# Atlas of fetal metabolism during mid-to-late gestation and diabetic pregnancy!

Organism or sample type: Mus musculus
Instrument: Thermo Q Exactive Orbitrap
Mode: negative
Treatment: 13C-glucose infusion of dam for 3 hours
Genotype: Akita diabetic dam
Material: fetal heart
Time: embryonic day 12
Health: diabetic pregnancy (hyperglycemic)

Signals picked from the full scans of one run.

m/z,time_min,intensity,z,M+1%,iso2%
320.861,14.35,1.8e4,-,-,-
229.888,14.35,9.9e3,-,-,-
113.034,14.35,9.8e3,-,-,-
186.932,14.35,9.4e3,-,-,-
212.894,14.41,1.2e4,-,-,-
156.950,14.41,9.5e3,-,-,-
192.918,14.52,3.5e4,-,-,-
242.977,14.52,2.3e4,-,-,-
260.891,14.58,1.1e4,-,-,-
184.951,14.64,3.6e4,-,-,-
74.992,14.64,3.5e4,-,-,-
266.009,14.64,1.3e4,-,-,-
183.029,14.70,7.4e4,-,-,-
174.953,14.70,1.3e4,-,-,-
226.107,14.70,1.1e4,-,-,-
240.888,14.75,1.4e4,-,-,-
99.007,14.75,9.6e3,-,-,-
236.920,14.75,9.2e3,-,-,-
209.891,14.81,2.2e4,-,-,-
307.994,14.81,1.9e4,-,-,-
442.786,14.81,1.7e4,-,-,-
312.913,14.81,1.2e4,-,-,-
398.822,14.87,1.2e5,-,-,-
182.956,14.87,1.2e5,-,-,-
420.804,14.87,3.4e4,-,-,-
258.890,14.87,2.2e4,-,-,-
438.802,14.87,1.0e4,-,-,-
217.880,14.87,9.9e3,-,-,-
134.959,14.93,3.8e4,-,-,-
198.907,14.93,2.1e4,-,-,-
182.929,14.99,5.1e4,-,-,-
214.932,15.04,1.2e4,-,-,-
163.060,15.04,9.8e3,-,-,-
206.045,15.10,1.4e5,-,-,-
182.925,15.10,1.1e4,-,-,-
258.003,15.17,2.9e4,-,-,-
182.983,15.17,1.5e4,-,-,-
347.986,15.17,1.4e4,-,-,-
242.912,15.17,9.4e3,-,-,-
184.933,15.22,3.5e4,-,-,-
